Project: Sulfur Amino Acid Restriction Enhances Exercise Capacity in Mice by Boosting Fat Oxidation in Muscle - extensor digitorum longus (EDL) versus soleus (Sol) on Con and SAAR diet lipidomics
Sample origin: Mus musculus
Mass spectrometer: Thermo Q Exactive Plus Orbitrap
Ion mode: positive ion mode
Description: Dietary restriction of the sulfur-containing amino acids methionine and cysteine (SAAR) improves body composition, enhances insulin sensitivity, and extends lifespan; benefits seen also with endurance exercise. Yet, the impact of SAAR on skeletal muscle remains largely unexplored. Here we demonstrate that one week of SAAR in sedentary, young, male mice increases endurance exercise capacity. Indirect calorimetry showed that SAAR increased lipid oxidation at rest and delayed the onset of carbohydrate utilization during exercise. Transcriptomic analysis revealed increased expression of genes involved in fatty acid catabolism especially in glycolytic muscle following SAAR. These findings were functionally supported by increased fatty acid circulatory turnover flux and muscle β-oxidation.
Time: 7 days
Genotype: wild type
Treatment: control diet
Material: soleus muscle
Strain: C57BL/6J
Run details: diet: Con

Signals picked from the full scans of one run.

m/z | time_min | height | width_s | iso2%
724.643 | 17.73 | 1.6e6 | 8 | -
770.628 | 17.73 | 1.5e6 | 8 | -
959.810 | 17.73 | 1.1e6 | 11 | -
682.029 | 17.73 | 8.6e5 | 10 | -
683.168 | 17.73 | 7.8e5 | 8 | -
841.756 | 17.73 | 7.1e5 | 10 | -
810.681 | 17.73 | 7.0e5 | 10 | -
855.732 | 17.73 | 5.1e5 | 24 | -
824.697 | 17.73 | 4.7e5 | 7 | -
788.750 | 17.73 | 4.5e5 | 95 | -
761.638 | 17.73 | 4.0e5 | 6 | -
594.617 | 17.73 | 3.9e5 | 14 | -
800.758 | 17.73 | 3.1e5 | 22 | -
666.658 | 17.75 | 1.4e6 | 222 | -
437.362 | 17.75 | 9.7e5 | 21 | -
954.811 | 17.75 | 8.5e5 | 17 | -
934.785 | 17.75 | 6.3e5 | 8 | -
792.604 | 17.75 | 3.4e5 | 13 | -
828.670 | 17.75 | 2.8e5 | 11 | -
664.696 | 17.75 | 2.7e5 | 6 | -
902.780 | 17.78 | 2.0e6 | 21 | -
288.289 | 17.78 | 7.7e5 | 191 | -
925.759 | 17.78 | 3.9e5 | 21 | -
613.482 | 17.78 | 2.8e5 | 15 | -
727.565 | 17.80 | 1.2e6 | 10 | -
851.752 | 17.80 | 8.1e5 | 28 | -
529.461 | 17.80 | 6.4e5 | 7 | -
708.006 | 17.80 | 5.9e5 | 11 | -
548.475 | 17.80 | 5.0e5 | 15 | -
814.669 | 17.80 | 4.4e5 | 11 | -
875.728 | 17.80 | 3.9e5 | 7 | -
966.812 | 17.80 | 3.6e5 | 39 | -
771.752 | 17.80 | 2.4e5 | 22 | -
737.647 | 17.82 | 2.9e6 | 7 | -
773.639 | 17.82 | 2.3e6 | 10 | -
749.639 | 17.82 | 1.8e6 | 10 | -
780.670 | 17.82 | 1.7e6 | 14 | -
782.628 | 17.82 | 1.3e6 | 11 | -
708.015 | 17.82 | 8.4e5 | 11 | -
709.217 | 17.82 | 7.9e5 | 10 | -
699.602 | 17.82 | 6.1e5 | 129 | -
836.696 | 17.82 | 5.1e5 | 8 | -
664.658 | 17.82 | 4.5e5 | 6 | -
951.703 | 17.82 | 3.9e5 | 8 | -
793.610 | 17.82 | 3.2e5 | 13 | -
760.691 | 17.82 | 2.7e5 | 11 | -
847.738 | 17.85 | 2.7e6 | 17 | -
435.346 | 17.85 | 1.8e6 | 13 | -
411.346 | 17.85 | 1.5e6 | 21 | -
750.659 | 17.85 | 1.1e6 | 11 | -
978.774 | 17.85 | 8.7e5 | 33 | -
919.736 | 17.85 | 6.2e5 | 39 | -
787.654 | 17.85 | 5.8e5 | 10 | -
822.681 | 17.85 | 4.9e5 | 10 | -
691.587 | 17.85 | 4.2e5 | 7 | -
865.689 | 17.85 | 3.6e5 | 18 | -
684.660 | 17.85 | 2.6e5 | 11 | -
918.774 | 17.87 | 2.1e6 | 13 | -
829.727 | 17.87 | 1.9e6 | 19 | -
852.729 | 17.87 | 1.3e6 | 19 | -
804.670 | 17.87 | 9.7e5 | 21 | -
928.795 | 17.87 | 7.2e5 | 15 | -
730.653 | 17.87 | 4.2e5 | 72 | -
798.691 | 17.87 | 2.6e5 | 13 | -
893.720 | 17.89 | 1.9e6 | 25 | -
885.714 | 17.89 | 1.5e6 | 11 | -
950.836 | 17.89 | 6.0e5 | 15 | -
808.645 | 17.89 | 4.6e5 | 14 | -
936.818 | 17.89 | 4.3e5 | 14 | -
964.851 | 17.89 | 4.1e5 | 45 | -
748.681 | 17.89 | 3.1e5 | 22 | -
573.487 | 17.92 | 1.6e6 | 19 | -
602.493 | 17.92 | 7.5e5 | 14 | -
663.639 | 17.92 | 2.5e5 | 19 | -
762.659 | 17.94 | 2.3e6 | 7 | -
873.754 | 17.94 | 2.1e6 | 11 | -
601.518 | 17.94 | 1.9e6 | 32 | -
739.583 | 17.94 | 1.7e6 | 10 | -
843.706 | 17.94 | 1.4e6 | 17 | -
852.765 | 17.94 | 9.6e5 | 24 | -
799.654 | 17.94 | 7.8e5 | 10 | -
980.827 | 17.94 | 7.1e5 | 14 | -
588.477 | 17.94 | 4.9e5 | 11 | -
994.843 | 17.94 | 3.5e5 | 29 | -
776.657 | 17.94 | 3.2e5 | 6 | -
407.315 | 17.94 | 2.8e5 | 7 | -
956.789 | 17.96 | 2.2e6 | 25 | -
962.836 | 17.96 | 1.4e6 | 19 | -
589.481 | 17.96 | 5.2e5 | 36 | -
423.346 | 17.96 | 3.3e5 | 8 | -
625.587 | 17.96 | 3.1e5 | 24 | -
976.852 | 17.99 | 2.2e6 | 11 | 19
910.787 | 17.99 | 5.8e5 | 8 | -
944.790 | 17.99 | 5.5e5 | 25 | -
899.769 | 17.99 | 5.5e5 | 24 | -
922.754 | 17.99 | 4.9e5 | 45 | -
784.644 | 18.01 | 2.6e6 | 15 | -
988.853 | 18.01 | 1.6e6 | 15 | -
544.508 | 18.01 | 1.1e6 | 11 | -
830.686 | 18.01 | 1.1e6 | 14 | -
599.503 | 18.01 | 7.7e5 | 22 | -
636.665 | 18.01 | 5.8e5 | 11 | -
948.820 | 18.01 | 5.8e5 | 13 | -
947.807 | 18.01 | 4.6e5 | 36 | -
927.704 | 18.01 | 3.3e5 | 8 | -
985.857 | 18.01 | 3.1e5 | 8 | -
965.792 | 18.03 | 4.0e5 | 25 | -
962.678 | 18.03 | 3.6e5 | 6 | -
527.482 | 18.03 | 2.6e5 | 6 | -
816.754 | 18.03 | 2.5e5 | 25 | -
878.779 | 18.06 | 2.7e6 | 19 | -
830.722 | 18.06 | 2.2e6 | 10 | -
954.774 | 18.06 | 2.0e6 | 38 | -
934.750 | 18.06 | 9.1e5 | 14 | -
936.803 | 18.06 | 5.4e5 | 10 | -
790.837 | 18.06 | 3.7e5 | 6 | -
842.722 | 18.08 | 7.2e5 | 15 | -
583.425 | 18.08 | 5.8e5 | 8 | -
615.497 | 18.08 | 4.9e5 | 19 | -
973.819 | 18.08 | 4.4e5 | 10 | -
613.447 | 18.08 | 4.1e5 | 17 | -
780.754 | 18.08 | 3.7e5 | 142 | -
953.719 | 18.08 | 3.1e5 | 8 | -
800.639 | 18.08 | 3.1e5 | 14 | -
700.606 | 18.08 | 3.0e5 | 52 | -
774.316 | 18.08 | 2.9e5 | 18 | -
277.215 | 18.08 | 2.5e5 | 31 | -
956.826 | 18.10 | 2.7e6 | 17 | -
551.503 | 18.10 | 2.1e6 | 10 | -
740.676 | 18.10 | 1.5e6 | 8 | -
980.790 | 18.10 | 1.0e6 | 26 | -
823.738 | 18.10 | 9.1e5 | 10 | -
910.842 | 18.10 | 6.8e5 | 10 | -
689.568 | 18.10 | 5.7e5 | 10 | -
974.837 | 18.10 | 4.9e5 | 15 | -
894.774 | 18.10 | 4.9e5 | 13 | -
951.775 | 18.10 | 4.0e5 | 21 | -
882.775 | 18.12 | 2.2e6 | 10 | -
970.842 | 18.12 | 1.9e6 | 36 | -
968.828 | 18.12 | 9.9e5 | 22 | -
853.768 | 18.12 | 6.1e5 | 22 | -
869.756 | 18.12 | 4.1e5 | 11 | -
667.661 | 18.12 | 3.3e5 | 89 | -
756.671 | 18.12 | 3.2e5 | 6 | -
987.841 | 18.12 | 2.7e5 | 11 | -
659.599 | 18.12 | 2.6e5 | 25 | -
920.790 | 18.15 | 1.2e6 | 14 | -
945.830 | 18.17 | 1.6e6 | 42 | -
936.858 | 18.17 | 1.6e6 | 11 | 19
900.765 | 18.17 | 1.0e6 | 38 | -
927.775 | 18.17 | 9.1e5 | 14 | -
831.743 | 18.17 | 7.3e5 | 11 | -
753.678 | 18.17 | 4.6e5 | 11 | -
854.744 | 18.17 | 4.5e5 | 14 | -
926.743 | 18.17 | 2.6e5 | 7 | -
895.736 | 18.19 | 2.9e6 | 19 | -
958.805 | 18.19 | 2.4e6 | 15 | -
411.346 | 18.19 | 2.1e6 | 14 | -
715.583 | 18.19 | 1.9e6 | 10 | -
948.856 | 18.19 | 1.9e6 | 45 | -
930.810 | 18.19 | 1.8e6 | 24 | -
739.664 | 18.19 | 1.4e6 | 6 | -
751.654 | 18.19 | 1.2e6 | 8 | -
782.686 | 18.19 | 1.1e6 | 10 | -
699.603 | 18.19 | 6.0e5 | 78 | -
789.669 | 18.19 | 6.0e5 | 8 | -
891.705 | 18.19 | 5.6e5 | 14 | -
718.616 | 18.19 | 5.4e5 | 93 | -
710.025 | 18.19 | 5.1e5 | 8 | -
982.842 | 18.22 | 2.1e6 | 17 | -
810.659 | 18.22 | 1.6e6 | 21 | -
962.873 | 18.22 | 1.2e6 | 19 | -
940.795 | 18.22 | 1.2e6 | 68 | -
976.886 | 18.22 | 7.4e5 | 36 | -
982.806 | 18.22 | 5.0e5 | 19 | -
826.654 | 18.22 | 4.4e5 | 15 | -
798.661 | 18.22 | 4.3e5 | 22 | -
960.764 | 18.22 | 4.2e5 | 18 | -
824.696 | 18.22 | 3.3e5 | 6 | -
479.319 | 18.22 | 2.9e5 | 47 | -
974.872 | 18.24 | 1.8e6 | 49 | -
806.686 | 18.24 | 1.7e6 | 14 | -
857.759 | 18.24 | 1.5e6 | 14 | -
917.720 | 18.24 | 7.2e5 | 11 | -
953.790 | 18.24 | 6.9e5 | 25 | -
856.703 | 18.24 | 6.0e5 | 14 | -
996.858 | 18.24 | 5.9e5 | 28 | -
519.440 | 18.24 | 5.4e5 | 10 | -
791.614 | 18.24 | 4.0e5 | 10 | -
967.809 | 18.24 | 3.9e5 | 47 | -
952.758 | 18.24 | 3.7e5 | 8 | -
776.714 | 18.24 | 3.5e5 | 31 | -
522.560 | 18.24 | 3.4e5 | 8 | -
528.477 | 18.24 | 3.1e5 | 7 | -
759.521 | 18.24 | 2.9e5 | 13 | -
605.623 | 18.24 | 2.6e5 | 10 | -
608.633 | 18.24 | 2.5e5 | 18 | -
699.547 | 18.26 | 2.8e6 | 8 | -
875.769 | 18.26 | 2.2e6 | 14 | -
845.721 | 18.26 | 8.4e5 | 19 | -
